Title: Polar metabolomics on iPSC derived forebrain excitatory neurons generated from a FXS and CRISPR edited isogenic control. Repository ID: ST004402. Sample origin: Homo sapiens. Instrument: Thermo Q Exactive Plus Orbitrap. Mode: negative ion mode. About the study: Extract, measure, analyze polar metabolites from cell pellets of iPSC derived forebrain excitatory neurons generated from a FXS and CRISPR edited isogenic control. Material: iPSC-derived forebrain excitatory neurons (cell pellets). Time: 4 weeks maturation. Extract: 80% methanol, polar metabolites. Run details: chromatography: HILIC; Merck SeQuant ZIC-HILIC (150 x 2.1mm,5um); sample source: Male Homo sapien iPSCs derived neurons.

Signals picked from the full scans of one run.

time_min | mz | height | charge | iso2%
1.13 | 221.068 | 3.7e4 | - | -
1.15 | 198.041 | 4.0e4 | - | -
1.15 | 268.925 | 3.5e4 | - | -
1.18 | 141.020 | 7.0e4 | - | -
1.18 | 136.990 | 5.7e4 | - | -
1.18 | 185.057 | 3.8e4 | - | -
1.18 | 211.062 | 3.8e4 | - | -
1.18 | 178.025 | 3.4e4 | - | -
1.20 | 170.071 | 7.8e4 | - | -
1.20 | 215.105 | 7.2e4 | - | -
1.20 | 208.062 | 7.1e4 | - | -
1.20 | 174.086 | 6.5e4 | - | -
1.20 | 129.045 | 5.6e4 | - | -
1.20 | 144.043 | 5.1e4 | - | -
1.20 | 120.043 | 4.8e4 | - | -
1.20 | 122.966 | 4.7e4 | - | -
1.20 | 147.019 | 4.3e4 | - | -
1.20 | 143.070 | 4.2e4 | - | -
1.20 | 229.092 | 3.8e4 | - | -
1.20 | 162.041 | 3.6e4 | - | -
1.20 | 235.083 | 3.4e4 | - | -
1.27 | 254.076 | 3.8e4 | - | -
1.27 | 191.118 | 3.7e4 | - | -
1.27 | 90.970 | 3.5e4 | - | -
1.30 | 121.029 | 2.0e5 | - | -
1.30 | 93.027 | 6.2e4 | - | -
1.30 | 93.019 | 5.7e4 | - | -
1.30 | 112.003 | 5.2e4 | - | -
1.30 | 96.968 | 4.9e4 | - | -
1.30 | 152.038 | 4.4e4 | - | -
1.30 | 85.998 | 4.0e4 | - | -
1.30 | 147.075 | 3.6e4 | - | -
1.30 | 126.066 | 3.6e4 | - | -
1.30 | 185.070 | 3.6e4 | - | -
1.30 | 139.006 | 3.5e4 | - | -
1.32 | 79.956 | 7.8e4 | - | -
1.32 | 103.029 | 5.7e4 | - | -
1.32 | 134.059 | 5.7e4 | - | -
1.32 | 168.077 | 5.6e4 | - | -
1.32 | 178.081 | 5.0e4 | - | -
1.32 | 188.046 | 5.0e4 | - | -
1.32 | 198.041 | 4.8e4 | - | -
1.32 | 252.089 | 4.8e4 | - | -
1.32 | 161.035 | 4.5e4 | - | -
1.32 | 217.109 | 4.3e4 | - | -
1.32 | 166.025 | 4.3e4 | - | -
1.32 | 154.025 | 4.2e4 | - | -
1.32 | 262.095 | 3.4e4 | - | -
1.32 | 151.025 | 3.3e4 | - | -
1.35 | 182.056 | 4.0e4 | - | -
1.37 | 163.050 | 4.3e4 | - | -
1.37 | 107.031 | 4.1e4 | - | -
1.37 | 174.049 | 3.8e4 | - | -
1.37 | 106.004 | 3.4e4 | - | -
1.39 | 157.086 | 5.1e4 | - | -
1.44 | 124.039 | 5.1e4 | - | -
1.47 | 137.939 | 6.1e4 | - | -
1.47 | 123.038 | 5.6e4 | - | -
1.47 | 129.045 | 5.6e4 | - | -
1.47 | 214.092 | 5.0e4 | - | -
1.47 | 163.025 | 4.9e4 | - | -
1.47 | 151.014 | 4.7e4 | - | -
1.47 | 211.081 | 4.7e4 | - | -
1.49 | 166.017 | 5.5e4 | - | -
1.49 | 195.052 | 5.5e4 | - | -
1.49 | 194.056 | 4.3e4 | - | -
1.49 | 126.066 | 3.8e4 | - | -
1.52 | 106.036 | 9.4e4 | - | -
1.52 | 207.088 | 8.2e4 | - | -
1.52 | 72.992 | 6.8e4 | - | -
1.52 | 141.020 | 6.0e4 | - | -
1.52 | 171.030 | 5.9e4 | - | -
1.52 | 103.029 | 5.7e4 | - | -
1.52 | 77.013 | 5.1e4 | - | -
1.52 | 160.014 | 4.9e4 | - | -
1.52 | 91.012 | 4.8e4 | - | -
1.52 | 106.075 | 4.3e4 | - | -
1.52 | 182.056 | 4.0e4 | - | -
1.54 | 121.028 | 2.3e5 | - | -
1.54 | 92.013 | 6.5e4 | - | -
1.54 | 99.055 | 5.9e4 | - | -
1.54 | 188.065 | 4.4e4 | - | -
1.56 | 109.051 | 7.1e4 | - | -
1.56 | 188.082 | 6.1e4 | - | -
1.56 | 153.066 | 5.6e4 | - | -
1.56 | 174.086 | 5.0e4 | - | -
1.56 | 85.003 | 4.5e4 | - | -
1.56 | 94.037 | 4.4e4 | - | -
1.59 | 106.044 | 9.6e4 | - | -
1.59 | 106.036 | 8.7e4 | - | -
1.59 | 106.048 | 8.4e4 | - | -
1.59 | 76.987 | 8.2e4 | - | -
1.59 | 165.018 | 4.8e4 | - | -
1.59 | 181.072 | 4.7e4 | - | -
1.59 | 80.010 | 4.6e4 | - | -
1.59 | 107.031 | 4.6e4 | - | -
1.59 | 173.065 | 4.4e4 | - | -
1.59 | 234.063 | 3.7e4 | - | -
1.59 | 228.100 | 3.5e4 | - | -
1.61 | 147.075 | 5.0e4 | - | -
1.64 | 220.101 | 5.0e4 | - | -
1.66 | 125.071 | 6.4e4 | - | -
1.66 | 176.065 | 6.4e4 | - | -
1.66 | 216.052 | 6.1e4 | - | -
1.66 | 117.927 | 6.0e4 | - | -
1.66 | 149.071 | 5.8e4 | - | -
1.66 | 127.014 | 5.6e4 | - | -
1.66 | 175.025 | 5.3e4 | - | -
1.66 | 122.966 | 5.1e4 | - | -
1.66 | 214.092 | 5.0e4 | - | -
1.66 | 178.025 | 3.9e4 | - | -
1.69 | 160.087 | 6.8e4 | - | -
1.69 | 204.052 | 5.7e4 | - | -
1.69 | 208.062 | 5.6e4 | - | -
1.69 | 135.044 | 5.5e4 | - | -
1.69 | 162.041 | 4.9e4 | - | -
1.69 | 166.098 | 3.7e4 | - | -
1.71 | 101.023 | 5.7e4 | - | -
1.71 | 136.990 | 4.5e4 | - | -
1.73 | 157.086 | 4.8e4 | - | -
1.73 | 160.014 | 4.3e4 | - | -
1.73 | 245.079 | 4.1e4 | - | -
1.76 | 192.041 | 3.7e4 | - | -
1.81 | 134.894 | 1.1e5 | - | -
1.81 | 603.464 | 3.7e4 | - | -
1.83 | 405.769 | 1.6e5 | 2 | -
1.83 | 864.577 | 9.4e4 | - | -
1.83 | 862.558 | 8.7e4 | - | -
1.83 | 911.567 | 6.1e4 | - | -
1.83 | 449.437 | 4.1e4 | - | -
1.83 | 281.103 | 3.7e4 | - | -
1.84 | 417.769 | 1.4e5 | 2 | -
1.84 | 507.370 | 7.4e4 | - | -
1.85 | 857.520 | 1.9e5 | 1 | -
1.85 | 808.515 | 1.3e5 | 1 | -
1.85 | 489.278 | 1.3e5 | 1 | -
1.85 | 834.531 | 1.2e5 | 1 | -
1.85 | 860.546 | 1.2e5 | 1 | -
1.85 | 913.581 | 1.0e5 | - | -
1.85 | 451.452 | 8.9e4 | 1 | -
1.85 | 98.396 | 8.4e4 | - | -
1.85 | 493.500 | 8.4e4 | 1 | -
1.85 | 392.761 | 8.1e4 | - | -
1.85 | 351.221 | 8.0e4 | - | -
1.85 | 465.305 | 6.7e4 | - | -
1.85 | 406.776 | 5.8e4 | - | -
1.85 | 416.761 | 4.4e4 | - | -
1.86 | 409.405 | 1.1e5 | 1 | -
1.86 | 381.231 | 8.6e4 | - | -
1.86 | 423.421 | 5.1e4 | - | -
1.86 | 439.273 | 4.9e4 | - | -
1.86 | 563.469 | 4.1e4 | - | -
1.86 | 479.484 | 3.9e4 | - | -
1.86 | 535.401 | 3.7e4 | - | -
1.86 | 383.353 | 3.6e4 | - | -
1.86 | 417.211 | 3.4e4 | - | -
1.88 | 353.200 | 2.3e5 | - | -
1.88 | 393.769 | 2.1e5 | 2 | -
1.88 | 323.190 | 1.5e5 | - | -
1.88 | 337.205 | 1.5e5 | - | -
1.88 | 596.335 | 1.5e5 | - | -
1.88 | 397.226 | 1.4e5 | - | -
1.88 | 307.193 | 1.4e5 | - | -
1.88 | 305.216 | 8.9e4 | - | -
1.88 | 341.270 | 8.6e4 | - | -
1.88 | 395.246 | 6.7e4 | - | -
1.88 | 381.374 | 6.4e4 | - | -
1.88 | 425.258 | 6.1e4 | - | -
1.88 | 395.390 | 6.1e4 | - | -
1.88 | 437.437 | 5.6e4 | - | -
1.88 | 321.211 | 5.6e4 | - | -
1.88 | 318.980 | 5.5e4 | - | -
1.88 | 353.216 | 5.1e4 | - | -
1.88 | 367.358 | 1.4e5 | 1 | -
1.88 | 317.139 | 1.2e5 | - | -
1.88 | 379.753 | 1.0e5 | 2 | -
1.88 | 367.215 | 9.5e4 | - | -
1.88 | 429.374 | 8.5e4 | - | -
1.88 | 307.158 | 6.4e4 | - | -
1.88 | 561.453 | 6.2e4 | - | -
1.88 | 535.546 | 5.5e4 | - | -
1.88 | 393.264 | 5.2e4 | - | -
1.88 | 353.343 | 5.0e4 | - | -
1.88 | 425.401 | 3.6e4 | - | -
1.88 | 467.447 | 3.3e4 | - | -
1.90 | 239.060 | 2.1e5 | - | -
1.90 | 121.028 | 2.1e5 | - | -
1.90 | 277.185 | 2.1e5 | - | -
1.90 | 369.301 | 1.8e5 | 1 | -
1.90 | 580.340 | 1.7e5 | 1 | -
1.90 | 291.200 | 1.7e5 | - | -
1.90 | 742.541 | 1.6e5 | - | -
1.90 | 776.561 | 1.6e5 | 1 | -
1.90 | 738.509 | 1.5e5 | - | -
1.90 | 543.442 | 1.5e5 | 1 | -
1.90 | 275.169 | 1.1e5 | - | -
1.90 | 564.345 | 1.1e5 | - | -
1.90 | 165.091 | 1.0e5 | - | -
1.90 | 479.375 | 8.9e4 | 1 | -
1.90 | 599.501 | 8.7e4 | - | -
